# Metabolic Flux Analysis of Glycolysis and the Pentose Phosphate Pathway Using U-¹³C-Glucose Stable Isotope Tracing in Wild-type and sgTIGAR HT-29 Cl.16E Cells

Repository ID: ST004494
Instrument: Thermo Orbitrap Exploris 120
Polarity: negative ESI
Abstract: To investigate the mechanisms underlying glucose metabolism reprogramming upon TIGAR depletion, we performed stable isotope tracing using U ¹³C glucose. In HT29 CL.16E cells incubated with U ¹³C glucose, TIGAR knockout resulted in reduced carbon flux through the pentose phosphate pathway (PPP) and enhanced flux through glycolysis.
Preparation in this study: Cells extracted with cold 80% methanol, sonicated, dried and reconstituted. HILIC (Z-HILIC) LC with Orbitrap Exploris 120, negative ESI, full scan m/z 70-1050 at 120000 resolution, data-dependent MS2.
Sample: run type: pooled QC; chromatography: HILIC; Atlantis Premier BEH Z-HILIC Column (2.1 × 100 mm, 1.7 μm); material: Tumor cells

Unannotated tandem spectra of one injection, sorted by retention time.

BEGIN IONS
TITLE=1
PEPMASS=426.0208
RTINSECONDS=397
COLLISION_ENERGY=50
78.959 24
128.035 4
134.048 5
158.924 4
201.072 37
202.079 100
202.979 3
203.087 91
END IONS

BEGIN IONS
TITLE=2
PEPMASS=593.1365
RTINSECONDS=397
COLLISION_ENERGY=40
74.025 4
99.057 5
107.866 3
121.030 4
128.036 7
143.047 10
167.047 5
179.046 3
190.880 3
201.072 43
202.079 100
202.103 3
203.087 88
210.088 3
254.079 3
272.089 8
285.308 3
304.062 7
306.077 11
551.003 4
END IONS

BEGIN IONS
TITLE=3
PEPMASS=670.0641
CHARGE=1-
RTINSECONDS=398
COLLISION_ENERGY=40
84.872 4
177.799 3
186.928 3
201.071 44
202.079 100
203.051 4
203.087 79
209.092 3
218.966 4
233.953 6
234.949 7
235.950 5
267.925 4
363.993 6
364.997 7
670.064 5
END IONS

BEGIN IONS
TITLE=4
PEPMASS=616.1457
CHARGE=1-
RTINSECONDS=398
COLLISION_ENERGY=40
51.896 3
143.046 7
201.072 33
202.079 100
203.087 84
307.081 4
308.075 7
515.132 3
616.149 3
END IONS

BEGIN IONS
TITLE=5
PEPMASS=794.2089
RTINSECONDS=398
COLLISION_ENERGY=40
143.046 5
201.072 45
202.079 100
203.087 95
275.976 4
306.077 6
606.842 4
611.147 8
END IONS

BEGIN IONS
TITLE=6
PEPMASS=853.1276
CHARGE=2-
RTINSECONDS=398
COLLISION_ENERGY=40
54.371 3
88.673 3
111.487 3
169.363 3
201.071 44
202.079 100
202.979 3
203.087 87
END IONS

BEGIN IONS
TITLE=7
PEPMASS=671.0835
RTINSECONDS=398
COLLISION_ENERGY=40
68.037 3
119.904 3
128.035 5
160.008 3
201.072 44
202.079 100
203.087 87
220.963 5
236.947 9
269.716 3
306.077 10
363.995 5
365.990 10
421.012 4
END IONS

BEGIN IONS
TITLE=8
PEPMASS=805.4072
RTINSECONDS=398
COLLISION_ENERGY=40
162.891 3
201.072 50
202.079 100
203.087 91
225.958 3
257.985 3
606.910 3
END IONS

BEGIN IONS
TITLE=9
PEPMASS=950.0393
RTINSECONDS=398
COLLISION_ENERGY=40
178.052 3
201.071 40
202.079 100
203.086 95
213.072 3
END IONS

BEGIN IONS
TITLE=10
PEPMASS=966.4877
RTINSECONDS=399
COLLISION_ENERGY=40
85.931 3
201.072 40
202.057 2
202.079 100
203.087 80
END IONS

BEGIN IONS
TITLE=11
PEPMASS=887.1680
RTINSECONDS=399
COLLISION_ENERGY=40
89.953 3
99.916 3
121.023 4
128.036 3
143.047 6
201.072 43
202.079 99
203.087 100
306.077 5
362.257 3
611.146 10
828.482 4
END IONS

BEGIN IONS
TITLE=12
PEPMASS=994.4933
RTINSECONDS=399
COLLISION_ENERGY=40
201.072 39
202.079 100
203.087 87
210.263 3
316.824 3
END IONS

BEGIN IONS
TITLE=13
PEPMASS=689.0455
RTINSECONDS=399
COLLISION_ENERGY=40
57.902 3
115.912 4
118.911 4
184.933 7
201.071 48
202.026 4
202.079 97
203.087 100
216.970 8
232.953 16
383.978 28
470.915 4
502.905 3
557.339 3
606.900 5
689.047 5
END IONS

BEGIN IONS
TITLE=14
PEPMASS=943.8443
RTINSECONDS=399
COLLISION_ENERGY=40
91.962 3
201.072 42
202.058 3
202.079 100
203.087 81
END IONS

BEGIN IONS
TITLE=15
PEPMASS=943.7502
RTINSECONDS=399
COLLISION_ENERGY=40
65.021 3
65.026 4
69.058 3
115.123 3
197.140 3
201.071 43
202.079 100
203.087 83
298.214 3
357.269 3
698.955 3
833.216 3
928.470 3
END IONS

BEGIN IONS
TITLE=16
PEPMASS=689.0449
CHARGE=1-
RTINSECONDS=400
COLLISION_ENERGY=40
52.081 3
117.907 4
186.928 5
201.072 45
202.079 100
203.087 87
218.965 5
234.949 7
385.975 14
417.947 4
END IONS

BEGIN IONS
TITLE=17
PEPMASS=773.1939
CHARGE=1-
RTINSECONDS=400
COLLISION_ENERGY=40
128.035 3
143.047 4
201.072 39
201.886 2
202.079 100
202.978 3
203.087 87
212.758 2
256.945 2
306.079 3
506.587 3
526.399 2
569.653 2
END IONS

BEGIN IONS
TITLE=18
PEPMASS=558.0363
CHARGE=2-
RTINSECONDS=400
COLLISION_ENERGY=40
53.310 2
58.244 2
64.470 2
64.809 2
78.959 5
79.396 2
93.743 2
139.747 2
158.926 6
201.072 45
202.057 3
202.079 100
203.087 96
402.997 6
441.398 3
482.963 4
606.992 2
END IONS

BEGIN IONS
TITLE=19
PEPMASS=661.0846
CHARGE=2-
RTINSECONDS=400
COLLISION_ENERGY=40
58.175 2
68.599 2
84.264 2
93.526 2
117.938 2
136.714 2
201.071 41
202.079 100
202.978 3
203.087 90
232.954 4
275.555 2
370.143 3
383.974 3
606.889 2
END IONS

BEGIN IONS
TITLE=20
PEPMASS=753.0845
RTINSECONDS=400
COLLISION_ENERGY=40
201.072 38
202.079 100
202.103 5
203.053 3
203.087 87
541.360 2
655.104 10
707.239 2
END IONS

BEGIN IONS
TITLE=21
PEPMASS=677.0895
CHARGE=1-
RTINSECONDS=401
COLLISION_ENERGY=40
60.970 2
87.042 3
128.036 9
133.034 2
150.018 9
160.007 3
167.044 22
175.050 3
181.060 13
193.060 15
201.071 40
202.079 100
203.052 3
203.087 88
207.039 11
216.879 2
221.054 5
225.032 5
236.066 20
238.081 8
250.081 5
294.071 10
326.043 38
328.059 57
424.139 3
677.090 38
END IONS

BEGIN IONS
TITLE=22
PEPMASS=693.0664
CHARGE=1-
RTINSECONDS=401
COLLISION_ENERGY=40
79.994 2
128.035 3
150.018 4
167.043 4
193.060 3
201.071 37
202.079 100
202.103 3
203.052 3
203.087 89
236.066 5
294.068 3
326.045 11
328.061 11
373.814 2
693.070 5
END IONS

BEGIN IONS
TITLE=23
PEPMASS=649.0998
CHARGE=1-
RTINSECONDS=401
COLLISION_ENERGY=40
128.036 3
165.994 3
183.018 3
197.033 3
201.071 40
202.079 100
203.087 100
252.039 6
266.055 3
299.883 2
310.042 4
310.739 2
342.019 11
344.033 10
585.706 2
649.101 8
END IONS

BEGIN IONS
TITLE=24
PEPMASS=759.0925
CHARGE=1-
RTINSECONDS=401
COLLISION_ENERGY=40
128.036 2
167.045 4
193.057 2
201.071 38
202.054 2
202.079 94
203.087 100
219.082 3
236.065 3
238.079 2
294.069 2
322.658 2
326.043 3
328.057 3
348.025 3
633.122 3
665.089 6
677.093 8
END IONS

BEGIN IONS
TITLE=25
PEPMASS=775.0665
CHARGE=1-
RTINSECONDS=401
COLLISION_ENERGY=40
74.965 2
128.035 2
150.018 3
167.044 4
198.195 2
201.071 47
202.079 100
203.053 2
203.087 90
236.066 3
290.340 2
326.043 2
328.060 6
580.414 2
677.089 9
END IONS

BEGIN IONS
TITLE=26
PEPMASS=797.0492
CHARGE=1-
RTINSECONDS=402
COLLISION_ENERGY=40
201.071 36
202.079 100
203.087 93
249.071 2
328.061 3
581.459 2
677.091 3
688.779 2
END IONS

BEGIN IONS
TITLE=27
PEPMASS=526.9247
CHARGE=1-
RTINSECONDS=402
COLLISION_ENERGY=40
64.049 2
78.959 20
96.970 4
111.020 4
180.908 2
198.906 7
201.049 4
201.071 38
202.079 100
203.087 93
211.003 3
294.940 4
300.856 8
312.951 3
361.817 2
406.967 9
414.896 6
526.921 10
END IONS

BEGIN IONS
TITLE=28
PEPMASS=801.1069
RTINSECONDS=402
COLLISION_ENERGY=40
185.186 2
201.071 41
202.079 100
203.087 92
219.083 3
579.243 2
633.128 9
END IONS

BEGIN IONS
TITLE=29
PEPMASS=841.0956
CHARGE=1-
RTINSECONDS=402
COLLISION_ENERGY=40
50.020 2
73.927 3
84.991 2
201.071 41
202.079 100
203.087 91
256.233 2
END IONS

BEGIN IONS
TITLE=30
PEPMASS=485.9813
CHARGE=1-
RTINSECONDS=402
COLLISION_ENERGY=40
50.066 3
78.959 21
150.042 8
201.071 44
202.079 100
203.087 87
269.173 3
366.023 6
384.035 5
485.976 15
END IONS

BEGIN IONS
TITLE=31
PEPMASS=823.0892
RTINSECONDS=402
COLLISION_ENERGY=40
69.932 4
101.035 3
144.875 4
201.071 40
202.056 7
202.079 100
203.087 83
222.851 3
289.749 4
513.600 3
606.861 4
606.977 3
655.105 11
END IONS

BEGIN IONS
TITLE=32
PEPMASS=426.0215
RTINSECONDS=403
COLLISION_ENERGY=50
70.952 3
78.959 22
87.058 3
134.047 10
158.926 7
201.071 48
202.079 100
203.087 88
END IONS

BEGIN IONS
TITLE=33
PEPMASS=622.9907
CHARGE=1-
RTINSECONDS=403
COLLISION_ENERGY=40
78.959 31
96.970 4
111.020 5
113.024 4
165.820 3
201.071 37
202.079 100
203.087 97
238.911 4
261.167 3
396.934 4
446.961 6
516.228 3
585.794 4
622.990 28
END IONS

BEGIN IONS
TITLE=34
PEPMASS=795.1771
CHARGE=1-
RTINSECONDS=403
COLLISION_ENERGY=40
183.969 4
193.059 4
201.071 45
202.079 100
203.087 86
264.965 3
294.069 5
326.043 6
328.058 5
432.278 3
627.518 3
633.125 8
END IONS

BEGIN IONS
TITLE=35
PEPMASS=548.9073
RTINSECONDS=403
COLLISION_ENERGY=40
78.959 16
201.072 37
202.079 100
203.087 87
254.182 3
322.850 10
END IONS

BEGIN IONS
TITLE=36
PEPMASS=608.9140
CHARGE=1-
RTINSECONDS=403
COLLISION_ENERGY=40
55.915 3
78.959 6
80.042 3
92.091 3
96.985 4
201.071 37
202.079 100
202.979 4
203.087 96
340.847 6
548.898 6
END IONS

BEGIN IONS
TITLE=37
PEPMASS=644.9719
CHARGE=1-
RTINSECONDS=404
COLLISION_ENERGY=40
67.912 3
78.959 15
113.024 5
129.015 3
201.072 41
202.079 100
203.087 91
260.892 13
280.767 4
358.893 4
366.404 3
410.852 4
561.787 3
644.974 5
END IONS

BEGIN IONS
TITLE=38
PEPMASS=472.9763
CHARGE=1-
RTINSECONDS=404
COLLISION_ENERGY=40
78.959 31
96.970 6
158.925 50
176.936 10
201.071 39
202.079 100
203.087 93
238.893 4
375.000 9
393.013 4
472.973 8
END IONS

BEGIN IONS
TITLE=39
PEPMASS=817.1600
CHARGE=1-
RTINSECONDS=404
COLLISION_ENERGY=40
104.000 4
143.046 4
201.071 40
202.079 100
203.087 95
286.001 3
319.124 3
340.105 3
528.059 3
655.116 6
END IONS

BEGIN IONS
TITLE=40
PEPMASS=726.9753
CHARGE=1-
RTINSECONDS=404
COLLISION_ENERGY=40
78.959 11
170.808 3
201.071 41
202.056 7
202.079 100
203.087 86
260.892 10
284.893 4
644.971 12
END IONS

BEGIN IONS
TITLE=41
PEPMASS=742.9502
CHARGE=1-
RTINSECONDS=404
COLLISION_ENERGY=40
78.959 8
113.025 4
201.072 36
202.079 100
203.087 77
260.894 3
319.073 3
622.991 6
644.978 4
END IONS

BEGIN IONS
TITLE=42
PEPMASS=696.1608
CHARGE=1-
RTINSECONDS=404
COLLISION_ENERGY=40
59.983 3
93.026 3
132.173 3
167.901 3
201.072 42
202.079 100
203.087 95
362.165 3
389.077 4
END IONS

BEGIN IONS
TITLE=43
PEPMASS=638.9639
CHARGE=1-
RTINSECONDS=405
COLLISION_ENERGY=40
59.071 3
78.959 23
96.970 7
112.111 3
113.025 4
120.971 4
128.036 6
143.047 5
201.071 48
202.079 100
203.087 92
282.074 4
332.055 5
334.072 5
595.966 4
638.962 18
END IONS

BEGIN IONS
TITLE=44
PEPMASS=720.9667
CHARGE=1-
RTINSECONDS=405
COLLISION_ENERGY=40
78.959 7
201.071 43
202.079 100
203.087 79
327.063 3
375.314 3
511.930 3
622.991 14
END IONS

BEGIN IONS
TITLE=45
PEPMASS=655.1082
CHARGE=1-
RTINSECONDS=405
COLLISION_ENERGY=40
78.959 3
83.062 3
117.017 3
125.128 3
128.035 9
143.047 8
150.018 4
167.044 6
179.045 3
201.072 44
202.079 100
203.087 84
236.065 8
250.288 3
254.080 4
306.077 12
316.053 4
326.044 5
328.060 7
344.138 4
532.579 4
655.106 12
END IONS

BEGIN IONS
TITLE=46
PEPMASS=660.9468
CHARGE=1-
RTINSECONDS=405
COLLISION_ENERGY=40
78.959 14
113.024 5
149.064 3
201.071 48
202.079 100
203.087 80
316.202 4
374.867 4
END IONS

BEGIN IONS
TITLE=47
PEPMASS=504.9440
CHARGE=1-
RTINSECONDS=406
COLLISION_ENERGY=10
82.012 3
84.992 3
151.934 3
158.925 6
201.072 32
202.079 100
203.087 83
357.285 3
408.013 5
426.454 3
END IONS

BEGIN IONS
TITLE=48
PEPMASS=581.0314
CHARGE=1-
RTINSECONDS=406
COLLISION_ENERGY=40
78.959 23
111.020 7
120.012 3
158.926 12
160.930 5
201.071 35
202.079 100
203.087 87
404.000 3
406.003 6
END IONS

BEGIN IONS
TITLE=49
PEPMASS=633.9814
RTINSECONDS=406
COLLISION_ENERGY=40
78.959 9
111.021 3
166.105 3
201.071 39
202.079 100
203.087 93
549.418 3
END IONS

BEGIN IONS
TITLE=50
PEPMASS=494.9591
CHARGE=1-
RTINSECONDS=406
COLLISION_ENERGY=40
78.959 56
92.085 3
96.970 11
158.925 51
176.937 8
198.906 9
201.071 40
202.079 100
203.087 89
240.918 4
278.872 87
295.034 7
296.883 13
320.884 9
324.950 3
350.895 9
393.018 4
396.980 38
476.938 9
END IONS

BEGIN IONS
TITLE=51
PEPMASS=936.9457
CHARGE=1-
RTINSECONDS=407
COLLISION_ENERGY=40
78.959 16
201.071 42
202.079 100
203.087 74
211.003 7
255.119 3
312.950 11
564.742 4
612.913 4
760.922 4
837.450 4
END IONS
